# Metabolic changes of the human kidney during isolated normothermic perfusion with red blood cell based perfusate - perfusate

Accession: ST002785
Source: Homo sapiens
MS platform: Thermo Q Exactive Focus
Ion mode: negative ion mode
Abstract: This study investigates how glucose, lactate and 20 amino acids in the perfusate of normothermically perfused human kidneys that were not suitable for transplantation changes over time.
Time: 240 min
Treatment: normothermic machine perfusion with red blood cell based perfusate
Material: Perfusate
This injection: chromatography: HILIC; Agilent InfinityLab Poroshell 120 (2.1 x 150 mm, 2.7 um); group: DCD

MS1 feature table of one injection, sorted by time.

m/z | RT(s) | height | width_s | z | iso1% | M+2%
143.915 | 1293 | 8.6e4 | 229 | - | - | -
336.898 | 1293 | 5.3e4 | 141 | - | - | -
96.977 | 1295 | 1.4e5 | 6 | - | - | -
188.965 | 1299 | 3.4e4 | 192 | - | - | -
96.977 | 1299 | 1.3e5 | 7 | - | - | -
96.977 | 1306 | 1.4e5 | 2 | - | - | -
96.977 | 1309 | 1.4e5 | 2 | - | - | -
234.872 | 1309 | 3.2e4 | 138 | - | - | -
257.939 | 1311 | 4.1e4 | 150 | - | - | -
174.956 | 1314 | 5.2e4 | 5 | - | - | -
140.986 | 1314 | 4.6e4 | 28 | - | - | -
96.977 | 1315 | 1.4e5 | 6 | - | - | -
96.977 | 1317 | 1.3e5 | 7 | - | - | -
324.052 | 1318 | 6.9e4 | 143 | - | - | -
174.956 | 1318 | 4.4e4 | 3 | - | - | -
76.970 | 1320 | 1.4e5 | 76 | - | - | -
174.955 | 1320 | 4.1e4 | 6 | - | - | -
163.008 | 1320 | 2.9e4 | 150 | - | - | -
125.900 | 1323 | 2.9e4 | 8 | - | - | -
96.977 | 1324 | 1.2e5 | 3 | - | - | -
134.973 | 1324 | 8.6e4 | 155 | - | - | -
114.934 | 1325 | 9.7e4 | 165 | - | - | -
123.022 | 1327 | 3.3e4 | 55 | - | - | -
206.163 | 1328 | 2.8e4 | 134 | - | - | -
468.029 | 1329 | 5.4e4 | 141 | 1 | 31 | -
98.967 | 1332 | 7.1e4 | 169 | - | - | -
174.956 | 1333 | 2.8e4 | 2 | - | - | -
101.061 | 1334 | 1.0e5 | 220 | - | - | -
215.138 | 1335 | 3.7e4 | 116 | - | - | -
96.977 | 1335 | 1.2e5 | 4 | - | - | -
214.047 | 1337 | 4.5e4 | 159 | - | - | -
167.836 | 1339 | 7.3e4 | 105 | - | - | -
198.954 | 1339 | 6.2e4 | 137 | - | - | -
96.977 | 1340 | 1.1e5 | 2 | - | - | -
118.005 | 1340 | 4.1e4 | 164 | - | - | -
316.890 | 1341 | 5.1e4 | 134 | - | - | -
248.080 | 1341 | 3.9e4 | 16 | - | - | -
96.977 | 1341 | 1.3e5 | 4 | - | - | -
275.935 | 1341 | 3.2e4 | 103 | - | - | -
117.929 | 1343 | 2.6e5 | 245 | - | - | -
169.834 | 1344 | 8.2e4 | 106 | - | - | -
96.986 | 1344 | 7.8e4 | 135 | - | - | -
145.077 | 1345 | 1.0e5 | 146 | - | - | -
311.168 | 1345 | 7.0e4 | 143 | - | - | -
322.055 | 1346 | 1.6e5 | 150 | - | - | -
83.033 | 1348 | 1.1e5 | 164 | - | - | -
135.093 | 1348 | 9.4e4 | 105 | - | - | -
126.905 | 1348 | 3.9e4 | 127 | - | - | -
216.880 | 1349 | 3.1e4 | 105 | - | - | -
136.863 | 1349 | 3.7e4 | 106 | - | - | -
148.096 | 1350 | 9.2e4 | 134 | - | - | -
325.184 | 1350 | 7.5e4 | 134 | - | - | -
158.956 | 1350 | 7.3e4 | 126 | - | - | -
171.831 | 1350 | 4.8e4 | 100 | - | - | -
150.111 | 1350 | 3.3e4 | 85 | - | - | -
339.927 | 1350 | 3.3e4 | 82 | - | - | -
96.977 | 1350 | 1.2e5 | 4 | - | - | -
116.010 | 1350 | 5.2e4 | 118 | - | - | -
140.986 | 1350 | 4.9e4 | 25 | - | - | -
248.973 | 1351 | 2.2e5 | 172 | - | - | -
293.176 | 1352 | 3.5e4 | 136 | - | - | -
161.072 | 1354 | 3.3e4 | 148 | - | - | -
180.078 | 1355 | 4.4e4 | 121 | - | - | -
174.954 | 1355 | 3.3e4 | 54 | - | - | -
205.159 | 1355 | 1.7e5 | 164 | - | - | -
270.088 | 1355 | 8.0e4 | 151 | - | - | -
194.093 | 1355 | 4.5e4 | 110 | - | - | -
123.989 | 1356 | 6.7e4 | 202 | - | - | -
194.939 | 1356 | 2.9e4 | 103 | - | - | -
228.205 | 1356 | 3.5e4 | 107 | - | - | -
96.977 | 1358 | 1.2e5 | 6 | - | - | -
137.072 | 1358 | 5.3e4 | 105 | - | - | -
129.092 | 1361 | 6.2e4 | 276 | - | - | -
404.014 | 1361 | 5.5e4 | 126 | - | - | -
146.025 | 1361 | 5.4e4 | 151 | - | - | -
178.963 | 1362 | 3.1e4 | 128 | - | - | -
253.217 | 1362 | 1.1e5 | 133 | - | - | -
176.983 | 1362 | 9.0e4 | 243 | - | - | -
84.009 | 1363 | 1.1e5 | 151 | - | - | -
96.977 | 1363 | 1.1e5 | 2 | - | - | -
119.061 | 1363 | 7.2e4 | 140 | - | - | -
191.107 | 1363 | 2.9e4 | 134 | - | - | -
115.076 | 1363 | 7.2e4 | 250 | - | - | -
159.075 | 1363 | 5.6e4 | 129 | - | - | -
140.986 | 1363 | 4.2e4 | 7 | - | - | -
164.091 | 1363 | 4.0e4 | 116 | - | - | -
257.239 | 1363 | 3.8e4 | 115 | - | - | -
258.921 | 1364 | 4.0e4 | 102 | - | - | -
371.054 | 1364 | 3.3e4 | 52 | - | - | -
123.056 | 1365 | 2.2e5 | 135 | - | - | -
96.977 | 1365 | 1.2e5 | 5 | - | - | -
172.088 | 1365 | 9.1e4 | 167 | - | - | -
194.856 | 1365 | 4.2e4 | 96 | - | - | -
214.859 | 1365 | 3.0e4 | 55 | - | - | -
175.124 | 1366 | 5.4e4 | 125 | - | - | -
297.152 | 1366 | 2.9e4 | 105 | - | - | -
125.900 | 1366 | 2.8e4 | 13 | - | - | -
132.900 | 1367 | 5.6e4 | 93 | - | - | -
214.135 | 1367 | 2.5e5 | 190 | - | - | -
339.199 | 1367 | 4.6e4 | 126 | - | - | -
85.999 | 1368 | 9.0e4 | 119 | - | - | -
87.045 | 1369 | 8.9e4 | 186 | - | - | -
140.986 | 1370 | 4.4e4 | 2 | - | - | -
160.954 | 1372 | 7.4e4 | 129 | - | - | -
118.927 | 1372 | 6.4e4 | 166 | - | - | -
241.217 | 1373 | 1.2e5 | 134 | - | - | -
227.201 | 1373 | 1.9e5 | 150 | - | - | -
140.986 | 1373 | 3.9e4 | 4 | - | - | -
279.233 | 1373 | 3.0e4 | 83 | - | - | -
101.981 | 1375 | 3.6e4 | 53 | - | - | -
125.900 | 1375 | 2.8e4 | 7 | - | - | -
216.853 | 1375 | 2.5e5 | 72 | - | - | -
349.074 | 1375 | 2.0e5 | 132 | - | - | -
357.937 | 1375 | 4.7e4 | 65 | - | - | -
206.942 | 1376 | 2.5e5 | 151 | - | - | -
221.104 | 1376 | 1.7e5 | 130 | - | - | -
210.088 | 1376 | 1.2e5 | 115 | 1 | 13 | -
140.986 | 1376 | 4.3e4 | 7 | - | - | -
141.067 | 1376 | 3.1e4 | 80 | - | - | -
187.107 | 1376 | 1.9e5 | 172 | - | - | -
96.977 | 1376 | 1.1e5 | 5 | - | - | -
161.913 | 1376 | 1.1e5 | 105 | - | - | -
81.046 | 1376 | 1.1e5 | 111 | 1 | 10 | -
134.865 | 1376 | 9.0e4 | 121 | - | - | -
189.139 | 1376 | 8.8e4 | 140 | - | - | -
201.122 | 1377 | 5.9e4 | 170 | - | - | -
235.120 | 1377 | 4.6e4 | 115 | - | - | -
196.853 | 1377 | 3.8e4 | 107 | - | - | -
209.129 | 1377 | 3.6e4 | 85 | - | - | -
276.931 | 1377 | 1.1e5 | 122 | - | - | -
199.170 | 1378 | 7.7e4 | 296 | - | - | -
298.913 | 1378 | 3.2e4 | 81 | - | - | -
136.891 | 1378 | 2.7e5 | 97 | - | - | -
214.071 | 1378 | 2.1e5 | 205 | - | - | -
151.051 | 1378 | 1.6e5 | 141 | - | - | -
281.248 | 1378 | 1.5e5 | 126 | - | - | -
96.977 | 1378 | 1.1e5 | 4 | - | - | -
161.108 | 1378 | 8.9e4 | 127 | - | - | -
135.895 | 1379 | 1.1e5 | 98 | - | - | -
111.020 | 1379 | 9.6e4 | 191 | - | - | -
319.152 | 1379 | 3.9e4 | 105 | - | - | -
192.078 | 1379 | 3.7e4 | 113 | - | - | -
160.935 | 1379 | 3.6e4 | 61 | - | - | -
130.957 | 1379 | 3.0e4 | 136 | - | - | -
132.868 | 1379 | 1.6e5 | 130 | - | - | -
243.899 | 1379 | 9.9e4 | 98 | - | - | -
269.248 | 1379 | 6.3e4 | 126 | - | - | -
217.854 | 1379 | 5.9e4 | 64 | - | - | -
131.061 | 1379 | 4.0e4 | 125 | - | - | -
245.895 | 1380 | 4.0e4 | 80 | - | - | -
282.252 | 1380 | 3.5e4 | 86 | - | - | -
333.131 | 1380 | 3.2e4 | 65 | - | - | -
87.045 | 1386 | 3.9e4 | 15 | - | - | -
96.977 | 1387 | 3.1e4 | 5 | - | - | -
96.977 | 1395 | 3.8e4 | 9 | - | - | -
96.977 | 1401 | 4.4e4 | 3 | - | - | -
322.055 | 1405 | 1.5e5 | 28 | 1 | 9 | 37
154.947 | 1408 | 4.1e4 | 32 | - | - | -
232.924 | 1409 | 1.1e5 | 2 | - | - | -
195.906 | 1409 | 1.1e5 | 16 | - | - | -
173.957 | 1409 | 5.2e4 | 17 | 1 | 13 | -
232.979 | 1409 | 4.9e4 | 2 | - | - | -
364.055 | 1409 | 4.7e4 | 17 | - | - | -
316.890 | 1409 | 4.0e4 | 14 | 1 | 30 | -
310.902 | 1409 | 3.2e4 | 2 | - | - | -
100.985 | 1409 | 5.5e4 | 25 | - | - | -
135.093 | 1409 | 5.4e4 | 23 | 1 | 9 | -
123.902 | 1409 | 5.1e4 | 15 | - | - | -
218.852 | 1409 | 3.8e4 | 13 | - | - | -
394.867 | 1409 | 3.5e4 | 14 | 1 | 26 | 17
217.854 | 1410 | 1.7e5 | 13 | 1 | 5 | -
133.066 | 1410 | 1.4e5 | 14 | - | - | -
294.831 | 1410 | 1.3e5 | 12 | 1 | 28 | 9
118.927 | 1410 | 1.1e5 | 14 | 1 | 4 | -
214.859 | 1410 | 7.1e4 | 13 | - | - | -
160.935 | 1410 | 5.3e4 | 14 | - | - | -
114.936 | 1410 | 4.9e4 | 10 | - | - | -
147.946 | 1410 | 3.4e4 | 15 | - | - | -
221.874 | 1410 | 3.4e4 | 10 | - | - | -
114.934 | 1410 | 1.6e5 | 14 | - | - | -
404.014 | 1413 | 1.4e5 | 14 | 1 | 22 | 9
272.883 | 1416 | 6.5e4 | 15 | - | - | -
96.977 | 1417 | 6.1e4 | 17 | - | - | -
305.082 | 1418 | 2.0e5 | 3 | 1 | 20 | 9
149.108 | 1418 | 1.9e5 | 30 | - | - | -
151.040 | 1418 | 1.7e5 | 3 | 1 | 9 | -
229.050 | 1418 | 1.3e5 | 3 | 1 | 15 | -
137.024 | 1418 | 1.3e5 | 3 | - | - | -
187.051 | 1418 | 1.2e5 | 31 | - | - | -
76.970 | 1418 | 8.6e4 | 33 | - | - | -
123.056 | 1418 | 7.0e4 | 17 | - | - | -
89.024 | 1418 | 6.9e4 | 19 | - | - | -
81.046 | 1418 | 6.4e4 | 27 | - | - | -
158.939 | 1418 | 5.1e4 | 14 | - | - | -
118.030 | 1418 | 4.9e4 | 3 | - | - | -
115.076 | 1418 | 4.8e4 | 11 | - | - | -
397.108 | 1418 | 4.8e4 | 3 | 1 | 30 | -
86.025 | 1418 | 4.4e4 | 3 | - | - | -
243.066 | 1418 | 3.9e4 | 3 | - | - | -
149.061 | 1418 | 3.7e4 | 3 | - | - | -
